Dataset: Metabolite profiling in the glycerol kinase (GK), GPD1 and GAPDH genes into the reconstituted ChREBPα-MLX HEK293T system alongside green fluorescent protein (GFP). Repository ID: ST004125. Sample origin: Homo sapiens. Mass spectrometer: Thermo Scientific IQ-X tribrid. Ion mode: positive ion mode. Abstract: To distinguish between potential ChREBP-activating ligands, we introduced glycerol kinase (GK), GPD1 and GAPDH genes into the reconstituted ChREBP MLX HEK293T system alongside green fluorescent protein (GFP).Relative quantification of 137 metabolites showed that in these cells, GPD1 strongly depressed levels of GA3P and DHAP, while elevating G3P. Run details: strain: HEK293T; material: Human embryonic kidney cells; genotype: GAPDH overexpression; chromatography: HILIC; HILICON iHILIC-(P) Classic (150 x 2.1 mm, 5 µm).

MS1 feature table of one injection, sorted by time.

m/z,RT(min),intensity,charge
147.105,12.53,8.6e4,-
130.080,12.53,3.9e4,-
432.257,12.56,4.7e4,-
147.106,12.58,1.4e5,-
117.102,12.58,8.7e4,-
84.082,12.58,7.8e4,-
228.087,12.58,5.7e4,-
228.089,12.58,5.4e4,-
129.102,12.61,5.7e5,1
99.092,12.61,4.9e5,1
185.069,12.61,3.6e5,1
100.076,12.61,1.6e5,-
85.065,12.61,1.2e5,-
207.051,12.61,9.1e4,-
228.113,12.61,6.9e4,-
101.107,12.61,6.3e4,-
212.107,12.61,4.0e4,-
194.085,12.64,3.5e5,1
104.107,12.64,2.4e5,-
147.118,12.64,2.1e5,-
148.110,12.64,1.6e5,1
169.095,12.64,7.4e4,-
191.077,12.64,6.8e4,-
223.025,12.64,6.2e4,-
147.102,12.64,4.4e4,-
207.092,12.64,3.9e4,-
147.126,12.64,3.7e4,-
273.654,12.66,5.6e5,2
250.051,12.66,3.7e5,1
130.089,12.66,1.2e5,-
130.091,12.66,9.1e4,-
250.082,12.66,8.2e4,-
147.122,12.66,7.5e4,-
234.077,12.66,7.1e4,-
228.110,12.66,7.1e4,-
174.124,12.66,6.5e4,-
84.083,12.66,5.7e4,-
340.191,12.66,5.6e4,-
82.065,12.66,5.0e4,-
546.300,12.66,4.7e4,-
245.143,12.66,3.3e4,-
258.110,12.69,1.3e5,-
266.056,12.71,2.0e5,-
188.140,12.74,2.2e5,1
366.194,12.74,7.5e4,2
330.676,12.79,5.8e4,2
302.165,12.79,3.9e4,-
337.900,12.82,1.7e5,-
157.170,12.87,1.6e5,-
162.113,12.95,2.3e5,-
175.126,12.98,9.9e4,-
197.101,12.98,6.8e4,-
174.088,12.98,6.6e4,-
173.104,12.98,4.4e4,-
349.231,12.98,3.6e4,-
112.087,13.00,3.8e5,1
176.116,13.00,2.0e5,1
386.208,13.00,1.5e5,1
70.065,13.00,1.5e5,-
145.109,13.00,1.4e5,-
213.075,13.00,1.1e5,-
129.114,13.00,8.6e4,-
158.093,13.00,7.9e4,1
402.212,13.00,7.2e4,-
146.093,13.00,4.4e4,-
157.109,13.00,4.3e4,-
235.057,13.00,4.0e4,-
175.128,13.03,1.3e5,-
175.112,13.03,9.1e4,-
175.108,13.03,5.9e4,-
175.133,13.03,4.2e4,-
230.635,13.08,3.4e4,-
258.110,13.11,5.8e4,-
102.128,13.22,1.8e5,-
144.113,13.30,5.9e4,-
252.164,13.35,3.7e5,2
120.102,13.38,5.4e4,-
162.113,13.40,5.8e4,-
258.111,13.43,4.4e4,-
417.866,13.51,3.3e4,-
146.165,13.65,1.2e5,-
152.022,13.65,4.2e4,-
421.174,13.65,4.1e4,1
155.154,13.65,3.9e4,-
120.024,13.65,3.3e4,-
144.102,13.94,3.6e4,-
104.082,13.97,6.3e4,-
162.113,14.03,4.8e4,-
188.176,14.05,1.1e5,1
162.113,14.32,7.5e4,-
258.111,14.32,4.9e4,-
176.876,14.46,8.3e4,-
94.930,14.46,7.9e4,-
355.155,14.59,4.2e4,1
160.902,14.65,1.7e5,-
144.928,14.67,3.0e5,-
200.894,14.67,5.0e4,-
266.866,14.67,4.7e4,-
75.100,14.67,4.6e4,-
306.859,14.70,4.1e4,-
140.972,14.78,6.3e4,-
128.948,14.86,1.7e5,-
234.078,14.86,1.3e5,1
250.082,14.86,8.8e4,-
226.905,14.86,5.9e4,-
212.033,14.86,4.8e4,-
186.912,14.86,3.2e4,-
234.929,14.89,7.5e4,-
332.870,14.89,5.2e4,-
168.938,14.91,1.1e5,-
87.977,14.91,6.9e4,-
128.945,14.91,6.8e4,-
292.877,14.91,6.2e4,-
895.786,14.91,6.1e4,-
142.967,14.91,4.5e4,-
128.966,14.91,4.0e4,-
696.822,14.91,3.9e4,-
866.765,14.91,3.7e4,-
802.786,14.91,3.5e4,-
128.939,14.91,3.4e4,-
128.959,14.94,2.9e5,-
84.911,14.94,1.1e5,-
128.961,14.94,1.0e5,-
102.974,14.94,9.2e4,-
870.704,14.94,7.4e4,-
864.786,14.94,7.2e4,-
853.795,14.94,7.0e4,-
917.768,14.94,5.8e4,-
156.985,14.94,4.9e4,-
780.803,14.94,4.5e4,-
886.768,14.94,4.5e4,-
791.795,14.94,4.1e4,-
897.759,14.94,4.1e4,-
959.759,14.94,3.9e4,-
793.768,14.94,3.8e4,-
667.794,14.94,3.8e4,-
855.767,14.94,3.6e4,-
729.795,14.94,3.5e4,-
970.750,14.94,3.4e4,-
762.768,14.94,3.3e4,-
354.896,14.96,3.9e5,-
698.795,14.96,3.4e5,1
676.812,14.96,3.4e5,1
804.758,14.96,3.1e5,1
764.740,14.96,3.1e5,1
782.777,14.96,2.8e5,1
826.740,14.96,2.4e5,1
742.758,14.96,2.1e5,1
906.777,14.96,2.0e5,1
698.767,14.96,1.9e5,-
250.949,14.96,1.5e5,-
822.795,14.96,1.5e5,1
928.759,14.96,1.3e5,1
884.795,14.96,1.3e5,1
738.813,14.96,1.3e5,1
800.813,14.96,1.2e5,-
844.777,14.96,9.7e4,-
848.723,14.96,8.9e4,-
356.914,14.96,8.4e4,-
811.805,14.96,7.6e4,-
311.220,14.96,7.0e4,-
422.886,14.96,6.8e4,-
875.777,14.96,6.6e4,-
769.813,14.96,6.6e4,-
937.777,14.96,6.1e4,-
833.786,14.96,5.1e4,-
813.777,14.96,4.6e4,-
727.822,14.96,4.6e4,-
462.879,14.96,4.5e4,-
939.750,14.96,4.3e4,-
86.909,14.96,4.2e4,-
979.768,14.96,4.2e4,-
634.819,14.96,4.1e4,-
528.851,14.96,3.9e4,-
749.803,14.96,3.8e4,-
941.725,14.96,3.8e4,-
665.821,14.96,3.7e4,-
656.804,14.96,3.6e4,-
85.220,14.96,3.6e4,-
718.803,14.96,3.5e4,-
687.804,14.96,3.4e4,-
842.804,14.96,3.4e4,-
541.821,14.96,3.3e4,-
709.786,14.96,3.2e4,-
252.929,14.99,5.1e5,-
486.865,14.99,4.7e5,1
614.812,14.99,4.6e5,1
508.848,14.99,4.6e5,1
592.830,14.99,4.3e5,1
570.848,14.99,4.1e5,1
720.776,14.99,3.7e5,1
464.884,14.99,3.4e5,1
212.936,14.99,3.2e5,-
654.831,14.99,3.1e5,1
420.868,14.99,2.3e5,-
526.884,14.99,2.0e5,-
632.848,14.99,2.0e5,1
548.866,14.99,1.9e5,-
104.992,14.99,1.8e5,-
954.686,14.99,1.8e5,-
716.831,14.99,1.8e5,1
932.705,14.99,1.4e5,-
316.922,14.99,1.2e5,-
910.722,14.99,1.2e5,-
968.777,14.99,1.1e5,-
990.759,14.99,1.0e5,1
950.741,14.99,1.0e5,-
358.893,14.99,1.0e5,-
760.795,14.99,9.1e4,-
866.733,14.99,7.6e4,-
157.084,14.99,5.5e4,-
976.669,14.99,5.2e4,-
694.849,14.99,5.2e4,-
610.866,14.99,4.1e4,-
358.919,14.99,4.0e4,-
299.906,14.99,3.3e4,-
106.972,15.01,1.5e5,-
872.773,15.01,3.8e4,-
998.746,15.01,3.5e4,-
914.765,15.01,3.5e4,-
956.755,15.01,3.4e4,-
128.958,15.04,2.6e5,-
128.948,15.04,2.0e5,-
780.715,15.04,1.5e5,-
970.662,15.04,7.0e4,-
944.733,15.04,6.6e4,-
860.750,15.04,5.4e4,-
128.963,15.04,5.4e4,-
948.679,15.04,5.3e4,-
864.697,15.04,4.5e4,-
136.048,15.04,4.2e4,-
886.684,15.04,3.6e4,-
608.778,15.06,4.1e5,1
440.839,15.06,3.8e5,-
674.750,15.06,3.1e5,1
652.768,15.06,2.9e5,-
546.804,15.06,2.8e5,-
630.786,15.06,2.6e5,-
524.822,15.06,2.4e5,-
736.751,15.06,2.0e5,-
608.804,15.06,2.0e5,-
436.842,15.06,1.6e5,-
820.733,15.06,1.6e5,-
714.769,15.06,1.5e5,-
670.805,15.06,1.5e5,-
692.786,15.06,1.4e5,-
586.822,15.06,1.4e5,-
798.751,15.06,1.2e5,-
842.715,15.06,1.1e5,-
758.732,15.06,1.1e5,-
648.823,15.06,9.6e4,-
922.751,15.06,9.4e4,-
714.741,15.06,8.8e4,-
838.769,15.06,7.4e4,-
732.805,15.06,6.5e4,-
754.787,15.06,6.3e4,-
926.697,15.06,6.2e4,-
938.725,15.06,5.2e4,-
964.653,15.06,5.0e4,-
900.768,15.06,4.9e4,-
966.716,15.06,4.5e4,-
816.787,15.06,4.2e4,-
776.768,15.06,4.1e4,-
438.860,15.06,4.1e4,-
984.750,15.06,3.9e4,-
128.964,15.06,3.7e4,-
418.857,15.09,4.0e5,-
330.877,15.09,2.7e5,-
624.752,15.09,2.1e5,-
668.742,15.09,2.0e5,-
502.839,15.09,1.9e5,-
690.724,15.09,1.9e5,-
480.858,15.09,1.8e5,-
144.920,15.09,1.3e5,-
730.743,15.09,1.2e5,-
752.725,15.09,1.1e5,-
542.858,15.09,1.0e5,-
796.689,15.09,9.6e4,-
836.706,15.09,9.1e4,-
564.840,15.09,9.1e4,-
814.725,15.09,7.9e4,-
774.707,15.09,7.1e4,-
858.689,15.09,6.3e4,-
332.896,15.09,5.5e4,-
770.760,15.09,5.1e4,-
854.743,15.09,4.9e4,-
986.638,15.09,4.7e4,-
626.751,15.09,4.6e4,-
792.743,15.09,3.8e4,-
730.715,15.09,3.7e4,-
880.674,15.09,3.4e4,-
584.760,15.11,5.2e5,-
518.788,15.11,5.2e5,-
312.893,15.11,3.3e5,-
456.813,15.11,2.4e5,-
268.903,15.11,2.2e5,-
562.778,15.11,2.0e5,-
287.245,15.11,1.9e5,1
684.716,15.11,1.7e5,-
646.760,15.11,1.7e5,-
706.698,15.11,1.6e5,-
662.734,15.11,1.6e5,-
518.813,15.11,1.5e5,-
540.795,15.11,1.4e5,-
708.761,15.11,1.2e5,-
624.779,15.11,1.2e5,-
686.778,15.11,1.2e5,-
640.726,15.11,1.1e5,-
768.699,15.11,1.0e5,-
602.796,15.11,1.0e5,-
746.717,15.11,9.3e4,-
520.786,15.11,9.0e4,-
724.735,15.11,8.7e4,-
852.681,15.11,7.7e4,-
664.796,15.11,7.6e4,-
586.758,15.11,7.2e4,-
452.816,15.11,7.1e4,-
812.663,15.11,7.0e4,-
830.699,15.11,6.6e4,-
790.680,15.11,5.9e4,-
226.911,15.11,5.7e4,-
266.923,15.11,5.5e4,-
748.778,15.11,4.6e4,-
786.734,15.11,4.5e4,-
600.734,15.14,3.8e5,-
534.762,15.14,3.5e5,-
616.708,15.14,2.7e5,-
434.831,15.14,2.6e5,-
472.787,15.14,2.3e5,-
228.910,15.14,2.2e5,-
496.832,15.14,1.7e5,-
578.752,15.14,1.6e5,-
496.768,15.14,1.6e5,-
122.946,15.14,1.5e5,-
700.690,15.14,1.5e5,-
594.725,15.14,1.3e5,-
640.753,15.14,1.3e5,-
678.708,15.14,1.2e5,-
558.832,15.14,1.2e5,-
556.770,15.14,1.1e5,-
722.672,15.14,1.1e5,-
618.770,15.14,1.1e5,-
534.787,15.14,1.0e5,-
580.814,15.14,1.0e5,-
596.788,15.14,9.9e4,-
536.760,15.14,9.9e4,-
346.852,15.14,9.7e4,-
618.706,15.14,9.4e4,-
702.752,15.14,9.0e4,-
602.732,15.14,8.5e4,-
762.691,15.14,8.4e4,-
352.847,15.14,8.2e4,-
784.673,15.14,7.3e4,-
160.893,15.14,7.1e4,-
680.770,15.14,6.9e4,-
656.700,15.14,6.8e4,-
740.708,15.14,6.5e4,-
868.655,15.14,5.3e4,-
458.812,15.14,4.2e4,-
242.885,15.14,3.9e4,-
348.870,15.14,3.9e4,-
330.865,15.14,3.4e4,-
444.771,15.16,5.1e5,-
510.743,15.16,4.8e5,-
366.823,15.16,4.7e5,-
240.887,15.16,3.2e5,-
80.954,15.16,2.7e5,-
550.736,15.16,2.3e5,-
450.805,15.16,2.3e5,-
328.867,15.16,2.3e5,-
244.884,15.16,1.9e5,-
430.796,15.16,1.8e5,-
488.761,15.16,1.8e5,-
446.770,15.16,1.6e5,-
632.682,15.16,1.5e5,-
512.806,15.16,1.4e5,-
512.742,15.16,1.4e5,-
574.806,15.16,1.1e5,-
428.824,15.16,1.1e5,-
612.762,15.16,1.1e5,-
716.664,15.16,9.9e4,-
694.682,15.16,9.7e4,-
572.744,15.16,9.0e4,-
284.877,15.16,9.0e4,-
656.726,15.16,8.3e4,-
718.726,15.16,8.0e4,-
734.701,15.16,7.9e4,-
738.646,15.16,7.5e4,-
552.734,15.16,7.4e4,-
634.744,15.16,7.3e4,-
778.664,15.16,7.1e4,-
696.744,15.16,7.0e4,-
800.646,15.16,6.6e4,-
79.990,15.16,6.5e4,-
568.708,15.16,5.9e4,-
474.785,15.16,5.1e4,-
672.674,15.16,4.5e4,-
612.698,15.16,4.2e4,-
718.663,15.16,4.0e4,-
327.194,15.16,3.9e4,-
